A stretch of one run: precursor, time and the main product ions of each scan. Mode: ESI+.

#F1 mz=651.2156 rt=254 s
628.9842 13
594.2946 12
587.2358 13
526.0193 13
499.2248 12
489.0574 14
455.1154 13
433.2359 14
362.8397 15
338.1064 24
337.1058 100
280.1648 13
228.0782 14
206.0444 12

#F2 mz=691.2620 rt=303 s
691.2629 100
673.2441 34
661.2463 15
660.2439 28
659.2411 22
601.2108 26
600.2247 18
557.1918 14
461.0550 15
439.8814 14
325.1814 15
239.0813 17
232.0583 14
218.0238 20

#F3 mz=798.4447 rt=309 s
798.4433 25
492.3504 13
491.3379 13
491.2272 14
490.3358 100
416.8401 11
408.9235 11
334.0882 12
328.2878 18
294.2917 15
293.8635 11
195.1166 10
145.0512 16
66.0616 10

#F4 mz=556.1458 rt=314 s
556.1445 48
554.1519 60
436.2056 21
242.0983 24
188.0996 17
187.1096 20
186.1065 100
184.0932 19
169.0832 46
166.1001 18
156.0717 29
155.0647 19
141.0486 26
123.0930 44

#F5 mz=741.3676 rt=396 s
741.3719 100
737.2676 10
641.3000 16
623.3048 11
542.2629 16
523.2601 19
455.0613 11
441.2082 35
424.2035 18
423.1995 23
417.2950 11
323.1461 12
223.0948 19
183.1024 16

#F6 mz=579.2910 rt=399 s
577.3451 9
537.2068 9
375.2479 9
307.1986 8
303.1485 14
302.1444 30
301.1424 100
299.1723 10
261.1125 12
230.0518 12
227.1096 9
183.1148 8
164.9201 9
149.0258 10

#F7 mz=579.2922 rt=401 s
493.2210 12
397.1992 11
319.1519 12
302.1433 25
301.1413 100
300.8666 11
240.8521 14
212.7843 10
209.1205 11
187.1503 11
182.0996 10
161.0352 11
150.0323 16
119.0905 12

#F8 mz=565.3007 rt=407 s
540.2150 11
450.3066 10
426.3170 10
340.2923 24
340.2420 10
339.2880 100
313.9668 11
249.0042 11
230.9952 23
214.2567 10
212.9871 26
149.0210 10
133.0227 10
109.1089 13

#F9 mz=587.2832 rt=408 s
587.2841 100
531.2479 10
486.2394 9
374.2841 12
358.0432 9
337.1033 9
331.2240 11
329.1435 9
318.9421 10
211.0421 10
206.0758 11
199.1719 11
130.0771 13
127.0480 12

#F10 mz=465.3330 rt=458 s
465.3344 100
427.3607 14
427.1923 12
385.3135 11
333.1084 14
329.1872 12
317.2762 13
287.0141 12
224.0944 11
207.1219 14
180.1895 16
167.0408 11
133.1032 13
93.0708 11

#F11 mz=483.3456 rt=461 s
483.3437 100
481.3582 17
466.3425 11
441.3211 10
383.2924 37
337.1115 21
301.0873 11
267.2612 10
229.0792 11
203.0312 9
183.1150 9
179.1396 10
179.1130 9
107.0878 10

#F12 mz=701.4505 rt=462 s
699.4352 6
415.1927 5
400.2873 6
390.3200 6
375.2108 8
374.2169 24
373.2732 5
373.2112 100
371.1613 5
353.1577 6
352.2185 6
343.1746 5
337.1116 15
235.1451 6

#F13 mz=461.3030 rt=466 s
461.3029 100
458.3527 12
362.2761 10
349.2137 18
329.3818 11
273.0572 10
251.1431 10
239.1367 11
235.1695 12
223.0985 12
171.1194 18
159.1187 11
123.0470 11
101.0574 10

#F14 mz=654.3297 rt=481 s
639.3031 5
638.3163 6
637.3049 10
582.2506 4
581.2454 19
351.2253 6
340.2917 24
339.2873 100
338.1082 4
337.1079 16
225.0863 4
222.9264 4
217.0798 4
213.0395 4

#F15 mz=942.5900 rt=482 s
765.5236 13
764.5505 15
762.5253 13
621.3904 13
548.1217 14
540.9181 13
521.5741 13
521.5100 31
520.6222 18
520.5060 100
403.3156 14
383.9722 12
264.2615 14
123.1198 13

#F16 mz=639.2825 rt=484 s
639.2842 47
637.4246 15
608.2534 11
607.2576 10
553.3370 7
553.2745 53
552.2734 100
551.2693 21
548.2410 14
537.2593 18
493.2630 10
400.2043 6
325.2150 7
262.2555 9

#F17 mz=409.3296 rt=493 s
409.3313 100
309.2126 14
279.2110 25
250.1864 16
225.1310 14
215.1511 13
211.1578 15
187.1367 13
171.8822 16
170.9011 14
159.0824 14
157.1039 13
146.9753 13
126.0597 14

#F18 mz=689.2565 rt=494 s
689.2562 100
658.2266 18
657.2344 16
614.2028 12
604.2626 12
603.2511 19
602.2473 43
601.2402 45
598.2147 23
569.2108 12
377.2395 16
339.7545 15
202.0719 15
178.1218 14

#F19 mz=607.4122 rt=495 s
607.4117 100
605.4567 7
605.3012 7
550.2502 6
515.3448 9
463.1787 6
423.2199 7
354.1198 7
302.2265 7
297.0206 8
274.1161 7
258.0637 7
221.1106 6
120.0904 6

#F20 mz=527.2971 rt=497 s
527.2941 100
525.3135 15
509.3089 10
472.2149 11
408.1763 12
390.2177 12
337.1092 15
264.2660 16
252.0616 11
164.9279 12
140.0673 10
126.0440 14
123.0847 10
109.0072 11

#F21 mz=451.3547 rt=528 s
451.3537 100
413.3329 13
281.2179 9
230.1640 10
228.1508 12
197.1339 11
195.0949 10
189.1683 11
183.1164 11
176.1566 10
171.1223 11
121.0707 10
113.0020 11
82.0787 10

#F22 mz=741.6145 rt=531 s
741.6140 100
451.3530 10
440.3898 8
439.3873 12
381.3216 24
380.3165 26
310.9770 8
303.2264 8
252.8757 9
218.9202 8
168.0392 8
161.1336 8
116.0715 14
81.0732 8

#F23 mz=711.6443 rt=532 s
549.2254 11
440.2446 12
399.2144 11
369.3259 20
368.3198 38
367.8708 10
367.3206 100
340.1985 11
329.1774 11
291.1508 10
242.8491 15
186.1266 13
155.0108 12
125.0218 12

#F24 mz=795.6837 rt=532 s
671.4921 12
452.3595 37
451.3570 100
368.3251 16
367.3203 19
365.1360 11
340.9505 11
340.1545 12
327.1617 13
312.0997 11
206.1417 14
161.1361 11
131.0927 11
123.9418 13

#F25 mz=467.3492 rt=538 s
467.3512 100
322.2702 9
307.0004 9
294.3068 8
277.0892 8
249.1624 8
240.2354 9
194.0187 11
181.1646 11
180.0213 10
179.0730 8
165.8072 10
151.1492 9
80.9497 9

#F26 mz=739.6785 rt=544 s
699.5102 6
614.3877 5
456.5242 5
421.2262 6
383.3342 5
382.3354 27
381.3330 100
379.3222 11
229.0578 6
182.0859 6
163.1100 6
151.0149 6
135.1148 5
120.9523 6

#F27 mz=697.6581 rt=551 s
365.1841 11
361.3265 25
360.3256 100
360.0625 11
345.2769 11
337.7574 11
298.9665 11
288.0421 12
267.1248 12
245.1811 13
234.0309 11
213.1644 12
179.1051 13
149.1401 12

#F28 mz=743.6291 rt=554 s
743.6306 100
741.6278 24
731.1749 14
497.3579 15
455.3365 13
404.0424 17
380.3214 37
338.0970 15
313.2716 19
309.1846 14
282.2885 16
278.0496 14
277.2514 14
93.0708 17

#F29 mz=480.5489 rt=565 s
480.5508 100
337.1035 15
335.2592 12
309.1313 12
249.0399 11
244.8344 11
242.8489 11
202.8980 12
184.8875 12
176.0665 14
164.1069 13
124.9550 13
107.0877 10
89.0646 15

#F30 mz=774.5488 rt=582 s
774.5469 100
585.7535 8
503.0030 8
459.4046 9
351.1522 9
328.0626 9
327.1487 9
233.0313 8
207.0987 9
197.0959 10
196.1036 10
183.0154 8
158.9657 8
148.0133 9

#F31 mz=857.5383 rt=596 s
857.5392 100
853.5894 14
751.4219 9
601.5673 9
546.3643 8
455.1459 8
226.9480 8
216.9262 14
214.1517 15
213.1484 27
199.1311 17
195.1391 8
181.1240 8
143.0759 8

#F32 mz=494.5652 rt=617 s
494.5671 100
363.1739 15
361.1160 10
252.8917 10
251.0458 10
242.3013 14
216.9172 12
204.0609 11
197.1297 10
185.8909 10
181.0819 13
167.0821 10
125.0042 9
92.9827 10

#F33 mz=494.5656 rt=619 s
494.5650 100
354.1945 12
287.1249 14
270.3049 12
253.0556 13
243.0738 13
211.0508 15
203.1019 14
184.8905 12
152.0085 14
148.9555 13
135.0085 12
105.0120 14
98.9167 15

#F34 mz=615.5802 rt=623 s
615.5758 100
613.3459 15
569.4345 14
469.2649 25
394.9796 16
345.1953 15
342.9388 14
312.9287 14
312.1272 16
289.1697 14
273.9644 14
200.8562 16
184.9837 14
132.9884 18

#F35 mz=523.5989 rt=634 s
523.6016 100
488.1310 15
464.3220 15
387.1416 18
337.1913 15
337.1031 20
296.3292 18
271.2441 17
230.0069 16
207.1361 17
141.1328 16
124.0856 17
123.0844 19
120.9918 18

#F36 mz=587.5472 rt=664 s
587.5437 100
460.2950 14
459.3277 19
413.1992 16
385.1800 16
216.9184 21
198.8633 19
158.9701 28
147.0546 14
147.0174 17
115.1152 17
115.0744 20
105.0017 14
54.9747 16

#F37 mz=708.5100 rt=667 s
664.4565 51
664.1760 11
663.4534 98
608.3912 75
607.3901 100
553.3364 11
552.3320 33
551.3287 59
496.2734 15
495.2677 66
439.3310 12
439.2023 13
211.0478 11
196.0451 11

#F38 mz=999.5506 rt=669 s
824.9775 12
769.7363 14
695.9929 12
685.4302 29
517.2664 14
422.8928 12
355.9175 13
339.1118 12
338.1057 25
337.1057 100
336.9428 12
289.0075 18
233.0312 12
183.0180 12

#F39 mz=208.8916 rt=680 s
207.1542 15
175.1107 12
174.0706 12
152.0039 15
150.0654 100
149.0722 22
148.0902 12
147.1274 15
140.9866 13
136.1106 12
127.1244 17
124.0892 32
110.0622 13
104.0550 12

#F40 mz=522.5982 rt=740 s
522.5944 100
520.5439 20
405.0971 15
333.0966 13
321.1714 13
317.2116 14
273.0763 14
258.8910 13
218.9225 13
158.9679 14
151.0051 14
133.0860 14
103.9674 14
80.9477 15

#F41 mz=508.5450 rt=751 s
508.5440 100
380.0335 11
341.3624 11
311.1458 12
283.1749 11
249.0124 11
246.0603 12
210.9937 12
206.9049 13
134.0177 11
130.1002 12
104.0062 11
90.9772 15
80.9517 12

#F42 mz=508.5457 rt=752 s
508.5446 100
506.3335 15
394.3958 17
381.2858 13
372.0923 15
287.1220 13
284.3013 15
256.2644 26
255.1124 22
254.8279 13
182.0113 13
175.0344 15
168.9940 14
162.9937 23

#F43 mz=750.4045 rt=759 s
712.3840 27
711.3774 50
710.5644 18
710.3794 69
709.3821 100
510.6158 11
510.5672 16
435.0177 12
429.1462 12
352.8961 11
352.8235 12
244.1676 15
216.9239 17
163.0089 13

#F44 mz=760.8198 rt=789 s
740.7901 15
659.0178 15
556.8575 21
498.9012 18
368.9313 14
362.9612 18
362.9246 20
352.8999 31
333.9104 16
328.0447 14
260.1693 15
226.9549 100
218.9171 23
200.9462 16

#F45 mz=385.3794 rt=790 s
325.3316 19
324.3255 100
321.7846 9
264.1890 8
244.0148 8
237.1609 13
228.1292 12
211.0621 10
203.0847 9
199.1494 8
184.0870 11
165.1320 8
135.0571 10
124.0943 14

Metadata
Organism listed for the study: Porites
MS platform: maXis
Study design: Metabolomics of coral and algal interface samples, with Porites coral listed as the organism. Blanks and pooled QC runs are included.
Method: maXis QTOF
Study: Coral Interface Metabolomics
Accession: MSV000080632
